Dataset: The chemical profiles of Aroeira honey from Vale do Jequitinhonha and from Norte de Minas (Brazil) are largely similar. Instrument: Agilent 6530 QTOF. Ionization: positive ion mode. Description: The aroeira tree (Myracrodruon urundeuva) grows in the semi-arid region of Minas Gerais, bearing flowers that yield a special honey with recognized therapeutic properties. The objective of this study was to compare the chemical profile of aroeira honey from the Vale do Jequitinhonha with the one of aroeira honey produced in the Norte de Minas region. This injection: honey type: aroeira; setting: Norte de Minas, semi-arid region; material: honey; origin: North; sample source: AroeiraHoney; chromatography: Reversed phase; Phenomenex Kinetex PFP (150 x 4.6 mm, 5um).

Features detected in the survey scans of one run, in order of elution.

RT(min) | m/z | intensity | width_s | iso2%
7.96 | 105.071 | 3.9e3 | 5 | -
7.96 | 119.073 | 2.0e3 | 4 | -
7.96 | 240.062 | 1.8e3 | 3 | -
7.96 | 118.041 | 1.7e3 | 5 | -
7.96 | 216.979 | 1.2e3 | 11 | -
7.97 | 118.065 | 4.4e3 | 4 | -
7.97 | 429.167 | 3.8e3 | 5 | -
7.97 | 448.163 | 3.1e3 | 11 | -
7.97 | 430.164 | 1.9e3 | 4 | -
7.97 | 296.149 | 1.7e3 | 13 | -
7.97 | 103.055 | 1.6e3 | 5 | -
7.97 | 123.080 | 1.5e3 | 5 | -
7.98 | 367.149 | 2.0e3 | 8 | -
7.98 | 244.942 | 1.6e3 | 7 | -
7.99 | 391.207 | 1.8e3 | 14 | -
7.99 | 235.060 | 1.3e3 | 4 | -
8.00 | 170.996 | 1.4e3 | 5 | -
8.00 | 351.084 | 1.4e3 | 8 | -
8.00 | 324.146 | 1.4e3 | 4 | -
8.00 | 419.315 | 1.3e3 | 12 | -
8.00 | 410.144 | 1.2e3 | 7 | -
8.01 | 254.095 | 3.1e3 | 4 | -
8.01 | 391.285 | 2.6e3 | 104 | -
8.01 | 314.161 | 1.6e3 | 11 | -
8.01 | 421.171 | 1.4e3 | 5 | -
8.02 | 231.121 | 2.5e3 | 14 | -
8.03 | 272.092 | 4.6e3 | 5 | -
8.03 | 529.153 | 4.4e3 | 4 | -
8.03 | 287.109 | 1.4e3 | 7 | -
8.03 | 373.185 | 1.3e3 | 4 | -
8.03 | 228.104 | 1.2e3 | 3 | -
8.04 | 287.114 | 1.3e3 | 7 | -
8.04 | 447.172 | 1.2e3 | 5 | -
8.04 | 464.192 | 1.2e3 | 6 | -
8.05 | 454.172 | 3.2e3 | 7 | -
8.05 | 315.160 | 1.7e3 | 4 | -
8.05 | 186.149 | 1.5e3 | 38 | -
8.06 | 123.045 | 5.1e3 | 5 | -
8.06 | 309.098 | 2.8e3 | 7 | -
8.06 | 365.105 | 1.7e3 | 28 | -
8.06 | 123.099 | 1.2e3 | 6 | -
8.07 | 310.167 | 2.1e3 | 3 | -
8.07 | 422.180 | 1.9e3 | 5 | -
8.07 | 109.101 | 1.5e3 | 4 | -
8.07 | 166.087 | 1.5e3 | 6 | -
8.07 | 455.118 | 2.0e3 | 12 | -
8.07 | 208.098 | 2.0e3 | 5 | -
8.07 | 305.100 | 1.6e3 | 6 | -
8.07 | 116.932 | 1.4e3 | 25 | -
8.07 | 201.120 | 1.3e3 | 6 | -
8.08 | 323.110 | 1.8e3 | 5 | -
8.09 | 246.112 | 2.4e3 | 5 | -
8.09 | 279.162 | 1.4e3 | 6 | -
8.09 | 393.222 | 1.2e3 | 6 | -
8.09 | 472.182 | 1.2e3 | 7 | -
8.10 | 178.087 | 1.4e3 | 8 | -
8.11 | 227.126 | 1.6e3 | 5 | -
8.11 | 367.146 | 1.2e3 | 3 | -
8.12 | 223.061 | 1.9e3 | 5 | -
8.12 | 265.025 | 1.6e3 | 18 | -
8.12 | 152.981 | 1.5e3 | 15 | -
8.12 | 425.181 | 1.2e3 | 6 | -
8.12 | 286.106 | 1.5e3 | 4 | -
8.12 | 323.078 | 1.2e3 | 7 | -
8.13 | 245.100 | 5.1e3 | 13 | -
8.13 | 331.130 | 3.0e3 | 6 | -
8.13 | 141.958 | 1.3e3 | 11 | -
8.14 | 107.050 | 1.6e3 | 7 | -
8.14 | 448.171 | 1.5e3 | 7 | -
8.15 | 447.177 | 3.0e3 | 7 | -
8.15 | 135.044 | 1.5e3 | 6 | -
8.15 | 288.124 | 1.2e3 | 5 | -
8.15 | 465.188 | 1.2e3 | 4 | -
8.16 | 105.071 | 2.1e3 | 7 | -
8.16 | 430.150 | 1.3e3 | 5 | -
8.17 | 165.055 | 5.1e3 | 6 | -
8.17 | 266.139 | 3.0e3 | 4 | -
8.17 | 529.201 | 1.5e3 | 12 | -
8.17 | 412.158 | 1.4e3 | 6 | -
8.17 | 320.185 | 1.4e3 | 3 | -
8.18 | 187.038 | 1.9e3 | 4 | -
8.18 | 389.083 | 1.6e3 | 4 | -
8.18 | 302.103 | 1.6e3 | 6 | -
8.18 | 110.071 | 1.2e3 | 11 | -
8.18 | 429.069 | 1.2e3 | 4 | -
8.18 | 416.098 | 1.2e3 | 5 | -
8.18 | 350.125 | 4.9e3 | 11 | -
8.18 | 109.066 | 2.2e3 | 6 | -
8.18 | 386.161 | 2.2e3 | 5 | -
8.18 | 126.949 | 1.2e3 | 23 | -
8.18 | 387.164 | 1.2e3 | 5 | -
8.19 | 362.124 | 4.6e3 | 4 | -
8.19 | 254.103 | 4.1e3 | 4 | -
8.19 | 396.130 | 3.3e3 | 9 | -
8.19 | 236.091 | 1.5e3 | 4 | -
8.19 | 216.982 | 1.3e3 | 6 | -
8.19 | 332.126 | 1.2e3 | 7 | -
8.20 | 364.139 | 2.1e3 | 3 | -
8.20 | 304.117 | 1.4e3 | 7 | -
8.20 | 493.182 | 1.3e3 | 8 | -
8.20 | 351.078 | 1.2e3 | 5 | -
8.21 | 144.081 | 4.8e3 | 9 | -
8.21 | 371.168 | 3.8e3 | 5 | -
8.21 | 100.934 | 1.7e3 | 7 | -
8.21 | 351.130 | 1.6e3 | 12 | -
8.21 | 382.150 | 1.6e3 | 5 | -
8.22 | 293.064 | 5.0e3 | 8 | -
8.22 | 435.175 | 2.2e3 | 4 | -
8.23 | 417.166 | 3.9e3 | 5 | -
8.23 | 451.173 | 3.2e3 | 4 | -
8.23 | 225.111 | 2.1e3 | 10 | -
8.23 | 360.110 | 1.5e3 | 9 | -
8.23 | 265.105 | 3.6e3 | 4 | -
8.23 | 376.103 | 2.2e3 | 8 | -
8.23 | 299.139 | 1.8e3 | 3 | -
8.23 | 448.165 | 1.5e3 | 14 | -
8.24 | 430.160 | 2.8e3 | 4 | -
8.24 | 418.156 | 1.5e3 | 4 | -
8.24 | 134.894 | 1.3e3 | 8 | -
8.24 | 332.115 | 1.3e3 | 12 | -
8.25 | 355.165 | 3.1e3 | 4 | -
8.25 | 188.071 | 1.6e3 | 7 | -
8.26 | 244.098 | 3.5e3 | 4 | -
8.26 | 100.932 | 1.8e3 | 9 | -
8.26 | 389.136 | 1.5e3 | 6 | -
8.26 | 285.123 | 1.2e3 | 5 | -
8.27 | 198.091 | 3.6e3 | 4 | -
8.27 | 124.039 | 2.6e3 | 5 | -
8.27 | 288.132 | 2.2e3 | 3 | -
8.27 | 394.187 | 1.6e3 | 13 | -
8.27 | 107.085 | 1.3e3 | 12 | -
8.27 | 334.110 | 1.3e3 | 5 | -
8.27 | 108.080 | 1.2e3 | 14 | -
8.28 | 315.157 | 1.9e3 | 20 | -
8.28 | 229.097 | 1.9e3 | 9 | -
8.28 | 138.964 | 1.4e3 | 4 | -
8.28 | 363.120 | 1.2e3 | 3 | -
8.28 | 105.035 | 1.2e3 | 27 | -
8.29 | 323.160 | 1.6e3 | 5 | -
8.29 | 229.100 | 1.6e3 | 5 | -
8.29 | 279.160 | 1.6e3 | 13 | -
8.29 | 146.061 | 2.3e3 | 5 | -
8.29 | 432.170 | 1.6e3 | 4 | -
8.29 | 398.180 | 1.4e3 | 5 | -
8.29 | 140.958 | 1.4e3 | 25 | -
8.29 | 408.163 | 1.2e3 | 6 | -
8.30 | 206.082 | 2.2e3 | 4 | -
8.30 | 287.114 | 1.7e3 | 11 | -
8.30 | 166.959 | 1.4e3 | 4 | -
8.30 | 310.133 | 1.4e3 | 9 | -
8.30 | 290.111 | 1.3e3 | 3 | -
8.31 | 120.045 | 1.8e3 | 9 | -
8.31 | 287.110 | 1.7e3 | 8 | -
8.31 | 365.105 | 1.5e3 | 13 | -
8.32 | 351.095 | 2.7e3 | 4 | -
8.33 | 311.104 | 2.0e3 | 4 | -
8.33 | 305.153 | 1.8e3 | 7 | -
8.33 | 166.051 | 1.4e3 | 5 | -
8.33 | 466.182 | 1.2e3 | 8 | -
8.34 | 410.137 | 1.3e3 | 4 | -
8.35 | 265.108 | 3.5e3 | 4 | -
8.35 | 430.164 | 1.4e3 | 3 | -
8.36 | 387.162 | 1.5e3 | 8 | -
8.36 | 158.060 | 1.3e3 | 10 | -
8.37 | 451.173 | 3.1e3 | 4 | -
8.37 | 210.113 | 2.1e3 | 5 | -
8.37 | 244.942 | 1.8e3 | 37 | -
8.37 | 274.108 | 1.7e3 | 3 | -
8.37 | 272.187 | 1.4e3 | 6 | -
8.37 | 304.125 | 1.3e3 | 3 | -
8.38 | 349.143 | 4.1e3 | 5 | -
8.38 | 351.123 | 2.7e3 | 3 | -
8.38 | 346.155 | 2.6e3 | 2 | -
8.38 | 110.070 | 1.5e3 | 17 | -
8.38 | 267.121 | 1.3e3 | 3 | -
8.38 | 327.137 | 1.3e3 | 6 | -
8.39 | 231.121 | 1.3e3 | 8 | -
8.39 | 152.984 | 1.3e3 | 7 | -
8.39 | 232.134 | 4.3e3 | 13 | -
8.39 | 492.176 | 1.9e3 | 4 | -
8.39 | 425.177 | 1.3e3 | 6 | -
8.40 | 118.919 | 3.0e3 | 49 | -
8.40 | 492.180 | 2.0e3 | 6 | -
8.41 | 475.172 | 5.5e3 | 4 | -
8.41 | 488.158 | 3.0e3 | 4 | -
8.41 | 284.092 | 2.1e3 | 19 | -
8.42 | 528.149 | 4.2e3 | 6 | -
8.42 | 260.128 | 4.1e3 | 4 | -
8.42 | 377.134 | 1.8e3 | 7 | -
8.42 | 240.125 | 1.6e3 | 4 | -
8.42 | 323.162 | 1.4e3 | 8 | -
8.42 | 349.091 | 1.4e3 | 6 | -
8.42 | 414.155 | 1.4e3 | 5 | -
8.42 | 279.133 | 1.3e3 | 3 | -
8.43 | 303.136 | 1.8e3 | 3 | -
8.43 | 240.122 | 1.5e3 | 4 | -
8.43 | 386.161 | 1.4e3 | 8 | -
8.44 | 283.175 | 2.1e3 | 5 | -
8.44 | 281.137 | 1.7e3 | 6 | -
8.44 | 400.149 | 1.6e3 | 6 | -
